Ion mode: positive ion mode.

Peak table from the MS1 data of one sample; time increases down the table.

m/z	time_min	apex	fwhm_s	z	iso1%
100.512	6.73	1.2e1	11	-	-
140.998	6.73	7.1e0	4	-	-
115.972	6.76	1.5e1	5	-	-
111.988	6.76	1.7e1	7	-	-
149.955	6.76	1.0e1	5	-	-
143.048	6.76	6.9e0	4	-	-
112.021	6.77	2.9e1	24	-	-
128.958	6.78	5.6e1	7	-	-
182.974	6.78	1.4e1	6	-	-
102.018	6.78	1.4e1	2	-	-
111.527	6.79	8.1e0	5	-	-
169.980	6.80	1.6e1	5	-	-
144.987	6.81	6.8e0	9	-	-
112.963	6.82	1.3e1	8	-	-
154.999	6.82	1.8e1	5	-	-
102.020	6.83	2.0e1	8	-	-
114.976	6.83	9.1e0	4	-	-
111.991	6.84	2.3e1	4	-	-
171.995	6.84	1.7e1	14	-	-
100.515	6.85	1.5e1	5	-	-
117.943	6.92	9.3e0	3	-	-
113.017	6.92	6.5e0	4	-	-
130.012	6.93	2.0e1	11	-	-
169.979	6.93	1.6e1	4	-	-
116.978	6.93	6.1e0	3	-	-
145.937	6.93	1.6e1	8	-	-
112.023	6.94	3.1e1	14	-	-
156.970	6.95	1.7e1	4	-	-
159.966	6.95	1.3e1	3	-	-
102.024	6.96	2.2e1	3	-	-
115.972	6.96	1.5e1	9	-	-
184.980	6.96	9.3e0	8	-	-
141.967	6.97	4.0e1	6	-	-
236.930	6.97	8.9e0	4	-	-
137.993	6.97	8.1e0	3	-	-
141.962	6.98	3.7e1	8	-	-
271.057	6.98	2.8e1	5	-	-
128.960	6.99	4.8e1	3	-	-
112.962	6.99	1.5e1	10	-	-
149.959	6.99	9.1e0	5	-	-
117.942	6.99	7.5e0	3	-	-
111.990	7.01	3.1e1	11	-	-
159.967	7.02	1.6e1	4	-	-
429.978	7.04	1.8e1	5	-	-
100.515	7.04	1.5e1	19	-	-
601.289	7.04	7.1e0	4	-	-
156.969	7.07	1.4e1	4	-	-
116.983	7.07	8.1e0	3	-	-
159.965	7.08	1.6e1	5	-	-
143.039	7.08	8.1e0	3	-	-
102.018	7.09	1.7e1	7	-	-
111.526	7.09	1.5e1	4	-	-
115.974	7.09	1.9e1	6	-	-
528.123	7.10	6.1e1	6	-	-
139.989	7.10	1.5e1	5	-	-
143.964	7.11	1.3e1	4	-	-
171.997	7.11	1.0e1	3	-	-
235.163	7.14	2.6e1	4	-	-
266.054	7.15	5.4e1	5	-	-
374.276	7.15	5.2e1	3	-	-
681.367	7.15	4.6e1	5	-	-
679.391	7.15	3.7e1	3	-	-
167.144	7.15	1.1e1	5	-	-
177.129	7.15	3.2e1	3	-	-
715.329	7.15	2.7e1	4	-	-
133.107	7.15	1.9e1	4	-	-
386.139	7.15	1.5e1	4	-	-
375.265	7.15	1.3e1	4	-	-
149.132	7.16	4.1e1	5	-	-
307.078	7.16	4.0e1	5	-	-
196.137	7.16	1.8e1	4	-	-
281.091	7.16	1.5e1	4	-	-
169.976	7.16	1.2e1	3	-	-
497.113	7.20	3.5e1	6	-	-
130.011	7.24	2.2e1	19	-	-
115.969	7.25	2.0e1	8	-	-
111.990	7.25	1.9e1	4	-	-
258.878	7.25	9.1e0	5	-	-
128.956	7.26	5.8e1	22	-	-
100.016	7.26	1.0e1	5	-	-
111.523	7.26	8.1e0	4	-	-
117.969	7.26	6.8e0	4	-	-
156.973	7.27	1.4e1	5	-	-
241.881	7.27	1.3e1	5	-	-
158.006	7.29	4.4e1	22	-	-
154.993	7.30	2.0e1	6	-	-
139.992	7.31	1.4e1	4	-	-
117.965	7.31	1.1e1	4	-	-
100.514	7.32	1.6e1	10	-	-
199.987	7.34	8.1e0	6	-	-
114.973	7.35	1.2e1	13	-	-
226.178	7.36	2.0e1	5	-	-
124.966	7.37	7.1e0	3	-	-
169.973	7.37	1.4e1	7	-	-
115.972	7.40	1.9e1	14	-	-
117.965	7.40	1.4e1	4	-	-
110.023	7.42	3.0e1	30	-	-
241.871	7.42	8.1e0	5	-	-
303.866	7.42	7.1e0	5	-	-
171.991	7.43	1.6e1	3	-	-
112.965	7.45	2.2e1	9	-	-
102.019	7.46	1.9e1	12	-	-
171.996	7.48	1.5e1	8	-	-
145.935	7.49	1.3e1	7	-	-
165.131	7.50	3.6e1	4	-	-
141.964	7.51	3.4e1	5	-	-
147.120	7.51	2.2e1	5	-	-
100.514	7.51	1.6e1	20	-	-
111.527	7.51	1.0e1	4	-	-
158.006	7.52	4.1e1	18	-	-
147.116	7.52	2.3e1	8	-	-
169.984	7.52	1.6e1	4	-	-
184.988	7.52	1.1e1	3	-	-
172.000	7.53	1.6e1	3	-	-
116.986	7.53	6.1e0	5	-	-
612.269	7.56	1.5e1	5	-	-
717.356	7.57	5.0e1	4	-	-
685.411	7.57	3.0e1	3	-	-
177.125	7.57	2.6e1	4	-	-
196.144	7.57	2.1e1	5	-	-
139.993	7.57	1.7e1	11	-	-
133.102	7.57	1.4e1	5	-	-
149.136	7.58	5.4e1	7	-	-
376.291	7.58	4.6e1	4	-	-
158.002	7.58	3.3e1	4	-	-
135.120	7.58	2.3e1	4	-	-
683.420	7.58	2.1e1	3	-	-
481.294	7.58	1.3e1	2	-	-
366.137	7.59	6.1e1	7	-	-
159.119	7.59	2.5e1	7	-	-
296.222	7.62	2.8e1	3	-	-
171.994	7.62	1.4e1	5	-	-
113.017	7.62	9.1e0	5	-	-
195.585	7.62	6.5e0	4	-	-
355.208	7.64	7.1e0	2	-	-
111.985	7.64	2.2e1	5	-	-
112.967	7.64	1.4e1	6	-	-
117.938	7.64	8.1e0	9	-	-
600.270	7.64	6.9e0	5	-	-
485.215	7.68	2.4e1	3	-	-
480.204	7.68	1.7e1	2	-	-
271.078	7.69	5.0e1	5	-	-
119.090	7.69	2.4e1	5	-	-
114.979	7.69	1.4e1	6	-	-
236.055	7.69	6.1e0	5	-	-
117.959	7.69	6.1e0	4	-	-
137.136	7.70	3.0e1	6	-	-
133.108	7.70	1.6e1	4	-	-
149.959	7.71	7.1e0	4	-	-
102.024	7.73	1.6e1	4	-	-
141.963	7.74	4.5e1	13	-	-
110.025	7.74	2.4e1	6	-	-
123.090	7.74	7.3e0	3	-	-
169.977	7.75	1.3e1	6	-	-
159.966	7.76	1.5e1	2	-	-
149.952	7.76	6.4e0	6	-	-
158.003	7.77	3.2e1	5	-	-
111.526	7.77	1.5e1	17	-	-
131.973	7.77	9.1e0	4	-	-
154.997	7.78	2.3e1	4	-	-
112.961	7.78	1.9e1	4	-	-
111.988	7.80	1.8e1	8	-	-
130.014	7.81	1.7e1	17	-	-
275.882	7.81	1.0e1	4	-	-
102.016	7.84	1.4e1	8	-	-
131.968	7.84	6.9e0	3	-	-
141.966	7.85	4.6e1	9	-	-
110.021	7.85	2.5e1	11	-	-
110.024	7.86	3.1e1	21	-	-
100.512	7.87	1.4e1	3	-	-
111.992	7.88	1.5e1	5	-	-
115.970	7.88	1.3e1	3	-	-
680.213	7.89	1.1e1	8	-	-
158.006	7.90	4.0e1	29	-	-
112.964	7.90	1.3e1	8	-	-
257.221	7.91	3.2e1	5	-	-
602.318	7.91	1.9e1	5	-	-
100.516	7.91	1.4e1	9	-	-
184.985	7.91	1.1e1	9	-	-
640.190	7.91	1.1e1	6	-	-
638.195	7.92	5.2e1	3	-	-
531.259	7.93	4.9e1	3	-	-
639.198	7.93	4.1e1	5	-	-
607.272	7.93	3.5e1	6	-	-
182.981	7.93	1.3e1	6	-	-
111.989	7.94	2.5e1	4	-	-
636.195	7.94	1.3e1	7	-	-
513.255	7.95	1.1e1	7	-	-
143.047	7.95	1.0e1	9	-	-
275.188	7.96	7.7e0	4	-	-
531.252	7.97	2.3e1	4	1	31
139.993	7.97	1.6e1	4	-	-
186.959	7.98	3.9e1	10	-	-
114.974	7.99	1.1e1	5	-	-
301.246	8.01	2.5e1	5	-	-
145.930	8.01	1.0e1	7	-	-
241.878	8.02	1.2e1	5	-	-
128.953	8.02	4.6e1	3	-	-
154.991	8.02	1.8e1	6	-	-
100.014	8.02	7.1e0	4	-	-
